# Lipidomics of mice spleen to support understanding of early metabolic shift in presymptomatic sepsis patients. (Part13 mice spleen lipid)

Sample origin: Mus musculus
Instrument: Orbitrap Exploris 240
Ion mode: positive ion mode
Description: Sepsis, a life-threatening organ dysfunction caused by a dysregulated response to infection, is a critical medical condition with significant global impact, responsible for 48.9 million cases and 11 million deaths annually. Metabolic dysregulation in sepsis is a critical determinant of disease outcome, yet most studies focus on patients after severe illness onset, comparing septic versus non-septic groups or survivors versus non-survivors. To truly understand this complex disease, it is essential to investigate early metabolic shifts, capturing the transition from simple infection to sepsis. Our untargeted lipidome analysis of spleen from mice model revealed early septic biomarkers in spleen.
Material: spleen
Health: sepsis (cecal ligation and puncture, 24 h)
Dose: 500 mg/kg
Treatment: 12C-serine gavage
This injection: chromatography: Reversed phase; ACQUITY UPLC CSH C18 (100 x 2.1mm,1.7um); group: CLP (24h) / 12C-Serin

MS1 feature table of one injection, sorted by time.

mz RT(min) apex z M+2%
767.051 9.33 2.4e5 - -
554.175 9.34 2.6e5 - -
1215.746 9.35 6.2e5 1 51
586.523 9.35 2.3e5 - -
1199.773 9.36 2.9e5 - -
776.559 9.37 2.2e6 - -
862.633 9.37 1.2e6 1 -
1195.823 9.37 8.3e5 - -
846.637 9.37 2.1e5 - -
761.239 9.38 5.5e5 - -
801.549 9.40 2.2e5 - -
706.574 9.41 1.8e6 - -
844.537 9.44 1.4e6 - -
760.238 9.44 8.6e5 - -
707.580 9.44 8.4e5 1 -
761.471 9.44 5.4e5 - -
813.550 9.44 5.0e5 2 -
762.237 9.44 4.2e5 1 -
400.272 9.44 3.5e5 - -
977.515 9.44 3.5e5 - -
945.545 9.44 3.3e5 - -
848.554 9.44 2.9e5 - -
846.543 9.44 2.6e5 - -
1151.365 9.44 2.1e5 2 -
784.574 9.45 2.6e6 - -
726.543 9.45 2.5e6 1 14
761.679 9.45 1.2e6 - -
834.219 9.45 9.9e5 1 63
850.556 9.45 9.7e5 1 -
1185.352 9.45 3.6e5 - -
772.574 9.45 3.1e5 - -
1159.348 9.45 3.1e5 2 -
722.508 9.45 2.7e5 - -
464.748 9.45 2.6e5 - -
974.499 9.45 2.5e5 - -
780.062 9.46 8.4e5 1 -
916.549 9.46 6.9e5 1 -
818.640 9.46 4.7e5 - -
840.527 9.46 4.1e5 - -
920.562 9.46 3.8e5 - -
847.545 9.46 2.8e5 - -
1460.104 9.46 2.7e5 - -
777.232 9.46 2.5e5 - -
828.557 9.46 2.3e5 - -
783.066 9.47 9.4e5 - -
837.216 9.47 4.1e5 1 -
880.533 9.47 3.5e5 1 -
932.519 9.47 3.1e5 - -
834.679 9.47 3.0e5 - -
399.770 9.48 7.6e5 1 -
468.389 9.48 3.2e5 - -
980.516 9.48 3.0e5 - -
1193.842 9.48 2.6e5 - -
226.159 9.48 2.2e5 - -
558.422 9.48 2.1e5 - -
760.658 9.49 2.1e6 1 -
779.560 9.49 8.3e5 - -
912.528 9.49 6.2e5 1 -
1185.858 9.49 5.6e5 1 -
819.635 9.49 5.5e5 - -
760.442 9.49 5.2e5 - -
919.558 9.49 4.8e5 - -
867.544 9.49 4.3e5 1 -
1186.355 9.49 3.7e5 2 -
1152.365 9.49 3.6e5 - -
918.546 9.49 3.4e5 - -
814.555 9.49 3.4e5 - -
987.546 9.49 3.0e5 - -
528.411 9.49 2.9e5 - -
572.437 9.49 2.1e5 - -
1105.169 9.50 1.4e6 - -
757.621 9.50 1.3e6 1 -
760.467 9.50 1.1e6 - -
1107.170 9.50 8.9e5 - -
771.572 9.50 8.1e5 2 -
845.539 9.50 6.9e5 - -
798.599 9.50 6.1e5 1 -
944.539 9.50 5.5e5 - -
742.196 9.50 5.2e5 - -
851.253 9.50 5.1e5 - -
839.211 9.50 4.1e5 - -
840.210 9.50 3.6e5 1 -
1076.287 9.50 2.8e5 - -
909.529 9.50 2.5e5 - -
986.235 9.50 2.2e5 - -
1104.172 9.52 1.0e6 - -
833.672 9.52 7.0e5 - -
850.250 9.52 5.4e5 - -
1161.236 9.52 3.9e5 - -
860.513 9.52 2.2e5 - -
891.210 9.53 7.3e5 - -
802.162 9.53 4.7e5 - -
274.274 9.53 3.7e5 - -
239.149 9.53 2.5e5 - -
874.343 9.54 1.4e6 1 56
864.265 9.54 6.7e5 1 64
730.539 9.54 5.9e5 1 -
1108.168 9.54 4.4e5 1 -
355.070 9.54 3.9e5 - -
690.263 9.54 3.2e5 - -
820.380 9.54 3.2e5 - -
926.251 9.55 2.7e6 1 82
892.215 9.55 7.7e5 1 -
741.193 9.55 7.5e5 - -
819.178 9.55 5.4e5 1 -
743.195 9.55 5.1e5 1 -
968.294 9.55 5.0e5 1 63
803.163 9.55 3.9e5 - -
867.264 9.55 3.6e5 - -
359.029 9.55 3.1e5 - -
824.275 9.56 1.7e6 1 -
982.311 9.56 1.1e6 1 77
860.328 9.56 1.0e6 1 -
299.062 9.56 5.9e5 1 -
801.160 9.56 4.9e5 - -
859.306 9.56 4.2e5 - -
820.198 9.56 3.6e5 - -
845.292 9.56 3.2e5 - -
452.395 9.56 2.2e5 - -
669.336 9.56 2.1e5 - -
955.284 9.57 1.1e6 1 52
954.282 9.57 1.1e6 - -
947.181 9.57 2.8e5 - -
783.638 9.58 1.7e6 1 -
915.117 9.58 3.9e5 - -
986.309 9.58 3.2e5 - -
863.324 9.58 3.2e5 - -
804.160 9.58 2.5e5 - -
344.228 9.58 2.4e5 - -
762.548 9.59 7.8e5 1 -
774.543 9.59 3.3e5 - -
917.116 9.59 2.6e5 - -
936.305 9.60 2.6e5 - -
1048.203 9.60 2.6e5 - -
214.918 9.60 2.3e5 - -
1046.204 9.61 5.4e5 - -
1001.270 9.63 6.5e5 1 56
1044.203 9.63 6.5e5 - -
1000.269 9.63 6.4e5 - -
785.644 9.63 2.6e5 - -
938.304 9.63 2.2e5 1 -
1028.172 9.64 3.3e5 - -
1102.263 9.64 2.9e5 - -
766.538 9.64 2.9e5 - -
937.306 9.66 3.2e5 - -
1101.266 9.66 2.4e5 - -
596.573 9.68 6.1e5 - -
784.584 9.68 3.9e5 - -
1029.171 9.68 2.5e5 1 -
733.593 9.69 6.4e5 - -
597.596 9.69 6.1e5 - -
582.556 9.69 3.6e5 - -
1100.268 9.69 2.6e5 - -
1076.031 9.70 3.5e5 - -
812.546 9.70 3.3e5 - -
576.475 9.71 2.5e6 1 10
1098.013 9.71 1.9e6 1 27
597.570 9.71 3.4e5 1 -
598.597 9.72 3.0e5 - -
1077.035 9.73 2.8e5 - -
732.590 9.75 1.4e6 - -
1133.203 9.75 3.7e5 1 55
1163.232 9.75 3.5e5 - -
895.558 9.75 3.3e5 - -
814.610 9.76 9.8e5 1 -
810.521 9.76 8.5e5 1 -
1370.094 9.76 6.0e5 1 32
371.241 9.76 5.6e5 - -
810.471 9.76 5.2e5 - -
969.571 9.76 2.3e5 - -
811.503 9.77 7.1e5 - -
647.457 9.77 6.2e5 1 -
1160.234 9.77 4.2e5 1 -
917.558 9.77 3.0e5 - -
802.574 9.77 3.0e5 - -
821.588 9.77 2.8e5 2 -
833.087 9.77 2.7e5 - -
331.248 9.77 2.2e5 - -
718.531 9.77 2.2e5 - -
848.556 9.78 2.6e6 1 28
778.575 9.78 9.1e5 1 -
720.550 9.78 5.9e5 1 -
424.778 9.78 4.3e5 2 -
876.504 9.78 2.6e5 - -
1164.231 9.78 2.2e5 - -
814.535 9.79 1.6e6 1 -
1104.171 9.79 1.4e6 1 -
900.571 9.79 5.1e5 1 -
1162.234 9.79 4.8e5 - -
830.503 9.79 4.2e5 1 -
865.641 9.79 3.8e5 1 -
836.515 9.79 3.3e5 - -
820.548 9.79 3.1e5 2 -
898.489 9.79 3.0e5 - -
884.691 9.79 2.1e5 - -
924.270 9.80 1.7e6 - -
824.556 9.80 9.5e5 1 25
894.555 9.80 6.5e5 - -
869.653 9.80 3.9e5 1 -
966.561 9.80 3.3e5 - -
